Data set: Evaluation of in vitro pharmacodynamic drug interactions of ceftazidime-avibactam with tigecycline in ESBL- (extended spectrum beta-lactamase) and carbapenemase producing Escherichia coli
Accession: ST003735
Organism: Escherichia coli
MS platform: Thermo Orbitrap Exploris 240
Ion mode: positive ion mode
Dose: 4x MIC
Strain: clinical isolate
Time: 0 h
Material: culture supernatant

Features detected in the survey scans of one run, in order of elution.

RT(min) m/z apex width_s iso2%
1.02 669.4533 5.5e6 6 -
1.02 588.4321 4.5e6 6 -
1.02 181.0969 3.9e6 7 42
1.02 199.1075 3.7e6 20 -
1.02 289.1542 3.3e6 6 -
1.02 489.2734 2.6e6 6 -
1.02 318.2019 2.3e6 17 -
1.02 693.4512 1.1e6 7 -
1.02 505.3015 1.1e6 6 -
1.02 337.2229 8.1e5 9 -
1.02 408.2489 7.7e5 10 -
1.02 548.2836 7.3e5 10 -
1.02 740.4902 6.0e5 7 -
1.02 473.2962 5.9e5 9 -
1.02 572.3105 5.9e5 14 -
1.02 622.4160 5.8e5 6 -
1.02 679.4362 5.2e5 11 -
1.02 169.1333 5.1e5 11 -
1.02 586.4163 5.0e5 4 -
1.03 510.3278 3.6e6 9 -
1.03 655.4376 3.2e6 8 -
1.03 657.4536 2.7e6 14 -
1.03 394.2331 2.5e6 12 -
1.03 360.2125 2.3e6 15 -
1.03 330.2382 2.1e6 10 -
1.03 350.1740 2.0e6 17 -
1.03 366.1785 1.3e6 11 -
1.03 532.3096 1.2e6 11 -
1.03 572.4008 1.1e6 15 -
1.03 246.1825 7.5e5 15 -
1.03 659.4331 7.0e5 9 -
1.03 691.4355 6.2e5 8 -
1.03 383.2131 5.3e5 13 -
1.03 302.2069 4.9e5 18 -
1.05 643.4376 3.5e6 9 -
1.05 326.2070 3.2e6 20 12
1.05 199.1438 2.4e6 16 -
1.05 350.2044 1.9e6 17 -
1.05 560.4008 1.8e6 11 -
1.05 171.1490 9.6e5 23 -
1.05 631.4379 9.1e5 10 -
1.05 681.4509 9.1e5 14 -
1.05 88.1119 6.5e5 31 -
1.05 313.1542 6.4e5 7 -
1.05 641.4221 6.0e5 8 -
1.05 665.4198 5.6e5 8 -
1.05 268.1288 5.3e5 7 -
1.05 653.4206 5.3e5 7 -
1.05 179.1176 5.2e5 6 -
1.05 187.1075 5.2e5 17 -
1.05 435.2574 5.0e5 11 -
1.06 314.2070 3.7e6 19 -
1.06 242.1861 3.6e6 22 -
1.06 338.2045 2.1e6 12 -
1.06 336.1914 1.4e6 20 -
1.06 354.1784 1.2e6 28 -
1.09 263.1425 8.4e5 16 -
1.09 169.0969 5.3e5 22 -
1.11 245.1789 5.4e5 9 -
1.14 104.0704 1.2e6 242 -
1.14 544.3695 6.7e5 12 -
1.19 120.0806 1.4e6 6 -
1.19 155.0813 1.4e6 21 -
1.22 154.0860 2.3e6 10 -
1.36 304.2995 3.5e6 27 -
1.39 120.0806 1.1e6 5 -
1.39 594.3970 5.3e5 24 -
1.42 354.2383 9.8e5 5 -
1.42 251.1414 5.3e5 22 -
1.45 340.2227 5.5e6 5 -
1.45 370.2697 4.4e6 6 -
1.45 333.3341 1.6e6 30 -
1.47 297.2169 1.4e6 5 -
1.47 380.2540 5.6e5 5 -
1.48 327.1910 9.2e5 6 -
1.48 400.2801 7.1e5 5 -
1.51 301.2118 1.8e6 6 -
1.51 252.1473 9.7e5 19 -
1.51 305.3028 8.1e5 22 -
1.53 154.0860 5.3e6 15 -
1.53 356.2539 4.2e6 5 -
1.53 467.3222 2.2e6 4 -
1.53 195.1125 2.2e6 5 -
1.53 325.1754 2.1e6 4 -
1.53 365.1855 1.7e6 4 -
1.53 102.0548 9.3e5 59 -
1.53 386.2646 8.8e5 4 -
1.53 313.1541 6.6e5 5 -
1.54 144.1017 4.8e6 4 -
1.54 331.2012 4.7e6 4 -
1.54 287.1962 3.4e6 4 -
1.54 363.2273 2.1e6 4 -
1.54 453.3065 1.7e6 5 -
1.54 181.1333 1.1e6 5 -
1.54 112.1119 1.1e6 5 -
1.54 397.2116 1.0e6 4 -
1.54 349.2117 9.0e5 5 -
1.54 335.1961 7.0e5 5 -
1.54 317.1854 5.8e5 3 -
1.54 388.2225 5.7e5 6 -
1.56 191.1541 5.0e6 4 -
1.56 261.1230 4.6e6 4 -
1.56 213.1231 4.1e6 4 -
1.56 243.1701 3.3e6 4 -
1.56 177.1384 2.4e6 3 -
1.56 311.1597 1.9e6 4 -
1.56 294.1808 1.5e6 4 -
1.56 370.2332 1.4e6 5 -
1.56 273.1806 1.3e6 10 -
1.56 239.1388 1.3e6 11 -
1.56 372.2489 9.9e5 4 -
1.56 402.2383 8.8e5 5 -
1.56 392.2154 7.8e5 3 -
1.56 362.2068 7.3e5 6 -
1.56 384.2489 7.2e5 4 -
1.56 167.0812 7.1e5 5 -
1.56 536.3433 6.5e5 4 -
1.56 167.1177 6.4e5 5 -
1.56 614.4111 6.3e5 4 -
1.56 277.1542 6.1e5 4 -
1.56 195.1224 5.9e5 6 -
1.56 336.2278 5.8e5 3 -
1.56 285.1442 5.2e5 4 -
1.57 163.1228 1.3e6 11 -
1.57 230.2476 5.9e5 5 -
1.57 148.1119 5.5e5 3 -
1.60 373.1966 8.2e5 6 -
1.60 171.1126 7.6e5 6 -
1.60 86.0599 7.5e5 5 -
1.60 74.0599 7.4e5 174 -
1.62 243.1490 1.6e6 6 -
1.62 381.1628 1.5e6 5 -
1.62 686.3960 6.5e5 7 -
1.63 603.3591 2.6e6 5 -
1.63 515.3432 1.6e6 4 -
1.63 280.1653 1.5e6 6 -
1.63 397.1368 1.3e6 5 -
1.63 603.3947 6.7e5 4 -
1.63 588.3964 5.3e5 5 -
1.63 381.1993 5.2e5 4 -
1.65 257.1493 4.2e6 6 -
1.65 271.1650 3.5e6 7 -
1.65 243.1701 2.5e6 6 -
1.65 329.2067 1.8e6 6 -
1.65 501.3278 1.5e6 3 -
1.65 359.2173 1.3e6 4 -
1.65 341.1702 9.9e5 6 -
1.65 434.2645 8.2e5 3 -
1.65 297.1806 7.7e5 4 -
1.65 397.1735 5.1e5 4 -
1.67 315.1911 3.5e6 4 -
1.67 345.2017 3.0e6 3 -
1.67 358.2332 2.9e6 6 -
1.67 420.2489 2.4e6 4 -
1.67 416.2387 1.9e6 6 -
1.67 363.1911 1.6e6 5 -
1.67 402.2382 1.6e6 4 -
1.67 589.3796 1.5e6 6 -
1.67 285.1806 8.1e5 6 -
1.67 425.2756 6.3e5 7 -
1.67 430.2542 5.5e5 4 -
1.68 72.0806 5.9e6 5 -
1.68 291.1336 5.6e6 4 -
1.68 334.1757 5.1e6 3 -
1.68 552.3384 5.0e6 4 -
1.68 390.2019 4.3e6 4 -
1.68 338.2071 3.7e6 4 -
1.68 261.0901 3.5e6 4 -
1.68 343.1863 3.3e6 4 -
1.68 414.2595 3.2e6 5 -
1.68 298.1182 3.1e6 5 -
1.68 158.1173 3.0e6 4 -
1.68 457.2653 3.0e6 3 -
1.68 293.1492 2.7e6 4 -
1.68 400.2438 2.7e6 4 -
1.68 123.0551 2.6e6 4 -
1.68 598.3439 2.6e6 3 -
1.68 370.1970 2.6e6 4 -
1.68 305.1489 2.4e6 4 -
1.68 301.1755 2.4e6 3 -
1.68 208.0966 2.3e6 4 -
1.68 402.2231 2.2e6 4 -
1.68 326.1707 2.1e6 5 -
1.68 349.1755 2.0e6 3 -
1.68 570.3489 1.9e6 5 -
1.68 312.1914 1.8e6 6 -
1.68 347.1961 1.7e6 3 -
1.68 372.2126 1.7e6 4 -
1.68 371.2286 1.7e6 4 -
1.68 288.1914 1.7e6 4 -
1.68 137.1071 1.6e6 8 -
1.68 172.0966 1.6e6 4 -
1.68 377.1704 1.6e6 4 -
1.68 404.2176 1.6e6 3 -
1.68 411.2599 1.6e6 6 -
1.68 346.1761 1.6e6 5 -
1.68 337.1753 1.5e6 4 -
1.68 313.1755 1.4e6 6 -
1.68 379.1858 1.2e6 5 -
1.68 305.1703 1.2e6 4 -
1.68 329.1703 1.2e6 14 -
1.68 325.1753 1.1e6 4 -
1.68 406.2333 1.1e6 3 -
1.68 167.0813 1.1e6 6 -
1.68 279.1324 1.0e6 6 -
1.68 412.2436 1.0e6 3 -
1.68 450.2229 1.0e6 3 -
1.68 140.0704 9.7e5 6 -
1.68 398.2283 9.3e5 3 -
1.68 327.1911 9.1e5 4 -
1.68 283.1649 9.0e5 3 -
1.68 129.1020 9.0e5 5 -
1.68 182.0810 9.0e5 7 -
1.68 385.2442 8.9e5 6 -
1.68 228.4171 8.9e5 10 -
1.68 239.1752 8.7e5 7 -
1.68 169.0970 8.6e5 7 -
1.68 308.1603 8.6e5 4 -
1.68 380.1579 8.3e5 5 -
1.68 464.2381 8.3e5 6 -
1.68 473.2961 8.2e5 4 -
1.68 420.2123 7.9e5 4 -
1.68 319.1647 7.5e5 4 -
1.68 478.2539 7.5e5 6 -
1.68 249.1231 7.3e5 4 -
1.68 115.0864 7.3e5 9 -
1.68 254.1497 7.2e5 6 -
1.68 471.2811 7.0e5 4 -
1.68 378.2012 7.0e5 3 -
1.68 369.2129 7.0e5 6 -
1.68 372.1914 6.6e5 4 -
1.68 269.1496 6.4e5 7 -
1.68 273.1266 6.2e5 7 -
1.68 384.2123 5.8e5 3 -
1.68 284.1603 5.7e5 6 -
1.68 397.2443 5.2e5 10 -
1.70 247.1109 5.6e6 4 -
1.70 620.3645 4.7e6 4 -
1.70 328.1864 4.4e6 5 -
1.70 211.1075 3.6e6 4 -
1.70 183.1126 3.1e6 4 -
1.70 201.1232 2.9e6 4 -
1.70 572.3647 2.8e6 5 -
1.70 244.1371 2.6e6 4 -
1.70 229.1181 2.3e6 11 -
1.70 455.3224 2.2e6 4 -
1.70 600.3956 2.2e6 5 -
1.70 782.5009 1.8e6 3 -
1.70 235.1075 1.8e6 4 -
1.70 277.1543 1.7e6 4 -
1.70 669.4171 1.7e6 5 -
1.70 364.1841 1.6e6 4 -
1.70 699.4639 1.5e6 4 -
1.70 685.4490 1.5e6 5 -
1.70 365.1702 1.5e6 4 -
1.70 424.2439 1.4e6 6 -
1.70 618.3513 1.4e6 4 -
1.70 228.1341 1.2e6 7 -
1.70 408.2124 1.2e6 7 -
1.70 570.3127 1.2e6 3 -
1.70 219.1490 1.1e6 6 -
1.70 157.0969 1.1e6 6 -
1.70 657.4172 1.0e6 5 -
1.70 231.1125 9.7e5 5 -
1.70 60.0442 9.5e5 15 -
1.70 343.1993 9.0e5 5 -
1.70 311.1388 8.4e5 4 -
1.70 233.0953 7.9e5 6 -
1.70 634.3803 7.2e5 6 -
1.70 423.2598 5.8e5 31 -
1.70 630.4059 5.8e5 5 -
1.70 388.1871 5.7e5 7 -
1.70 606.3487 5.6e5 6 -
1.71 443.3225 2.3e6 4 -
1.71 552.3747 1.8e6 6 -
1.71 126.0548 1.5e6 5 -
1.71 482.2966 1.3e6 5 -
1.71 187.1075 1.0e6 6 -
1.71 150.0911 8.9e5 5 -
1.73 185.0919 5.2e6 4 -
1.73 227.1025 3.6e6 6 -
1.73 209.0919 2.8e6 7 -
1.73 130.0497 1.6e6 160 -
1.73 169.1333 7.0e5 12 -
1.74 406.1969 4.4e6 7 -
1.74 382.1394 3.3e6 6 -
1.74 768.5214 2.3e6 13 -
1.74 784.5532 1.6e6 20 -
1.74 330.2383 1.3e6 21 -
1.74 364.1288 1.1e6 4 -
1.74 650.3749 8.5e5 7 -
1.74 303.1547 7.7e5 5 -
1.74 163.0864 5.7e5 4 -
1.74 683.4694 5.7e5 5 -
1.74 626.3178 5.4e5 5 -
1.74 441.3250 5.2e5 7 -
1.76 263.1498 5.8e5 7 -
1.76 226.1186 4.9e5 5 -
1.77 290.1132 2.0e6 5 -
1.77 120.0653 1.8e6 131 -
1.77 195.1126 1.4e6 46 -
1.77 220.1178 1.1e6 6 -
1.77 129.0657 8.5e5 5 -
1.77 351.1546 8.1e5 6 -
1.77 156.1129 7.0e5 5 -
1.77 383.2286 5.8e5 11 -
1.79 385.1966 4.0e6 16 -
1.79 459.2596 1.7e6 22 -
1.79 643.4378 1.5e6 17 -
1.79 881.6050 1.2e6 8 -
1.79 560.4010 1.2e6 14 -
1.79 246.1826 1.1e6 23 -
1.79 629.3742 8.9e5 10 -
1.79 369.1654 5.6e5 20 -
1.79 573.3484 5.3e5 12 -
1.79 757.5246 5.0e5 11 -
1.81 516.3385 8.8e5 11 -
1.81 247.1926 8.5e5 20 -
1.81 176.0915 7.9e5 6 -
1.81 175.1075 6.9e5 7 -
1.81 483.2594 6.5e5 7 -
1.81 158.0810 6.1e5 7 -
1.82 360.1584 4.8e6 9 -
1.82 604.3363 2.1e6 7 -
1.82 192.1017 1.4e6 7 -
1.82 71.0854 5.6e5 4 -
1.82 511.3315 4.9e5 20 -
1.84 150.0581 3.2e6 76 -
1.84 227.0813 1.8e6 6 -
1.84 470.2967 9.6e5 64 -
1.84 638.3206 5.9e5 7 -
1.84 644.4412 5.0e5 13 -
1.85 272.1602 2.7e6 14 -
1.85 489.2735 2.0e6 6 -
1.85 137.1071 1.6e6 9 -
1.85 122.0729 1.4e6 4 -
1.85 179.1177 9.8e5 7 -
1.85 167.1177 9.4e5 11 -
1.85 602.2844 8.9e5 8 -
1.85 125.1071 8.0e5 6 -
1.85 419.1807 7.3e5 9 -
1.85 631.4378 6.2e5 17 -
1.85 267.1702 6.1e5 6 -
1.85 475.2575 5.5e5 6 -
1.85 87.0996 5.5e5 22 -
1.87 378.1479 7.7e5 7 -
1.88 101.1071 1.8e6 6 -
1.88 400.2551 7.3e5 11 -
1.88 667.4011 6.3e5 8 -
1.88 541.4063 5.4e5 6 -
1.88 352.1319 5.1e5 7 -
1.90 199.1439 2.8e6 66 -
1.90 473.2753 2.3e6 14 -
1.90 323.1386 2.0e6 6 -
1.90 463.2885 2.0e6 16 -
1.90 510.3279 2.0e6 22 -
1.90 195.0762 1.4e6 6 -
1.90 149.1071 1.2e6 9 -
1.90 212.1028 9.4e5 7 -
1.90 756.5215 8.6e5 14 -
1.90 327.2104 6.7e5 29 -
1.91 105.0697 5.5e6 6 -
1.91 320.1237 4.9e6 7 -
1.91 122.0962 4.1e6 5 -
1.91 317.1339 1.8e6 16 -
1.91 302.1131 1.8e6 7 -
1.91 479.2625 1.2e6 17 -
1.91 487.3120 1.1e6 15 -
1.91 399.2597 1.0e6 42 16
1.91 315.2103 7.2e5 21 -
1.91 140.0526 5.3e5 4 -
1.93 245.1493 5.5e6 12 -
1.93 340.1863 3.6e6 16 -
1.93 378.2383 1.1e6 7 -
1.93 785.5561 8.0e5 20 -
1.93 691.4496 7.5e5 10 -
1.93 564.3020 5.7e5 7 -
1.93 434.2392 5.3e5 7 -
1.93 558.3490 5.0e5 13 -
1.93 464.2385 4.9e5 8 -
1.95 227.1025 3.4e6 8 -
1.95 782.5369 1.8e6 10 -
1.95 120.0806 1.5e6 7 -
1.95 492.2893 7.4e5 23 -
1.96 305.1703 9.3e5 17 -
1.96 198.1316 6.7e5 8 -
1.98 584.3645 4.3e6 8 -
1.98 471.2444 2.1e6 32 -
1.98 251.1412 1.1e6 19 -
1.98 681.4167 1.1e6 9 -
1.98 590.3293 9.6e5 12 -
1.98 507.2419 8.9e5 9 -
1.98 582.3122 8.6e5 10 -
1.98 175.0864 8.2e5 5 -
1.98 201.1596 8.0e5 6 -
1.98 429.2339 5.6e5 22 -
1.98 587.3837 5.1e5 8 -
1.99 440.1811 1.5e6 9 -
1.99 344.2431 1.3e6 6 -
1.99 410.1706 6.1e5 7 -
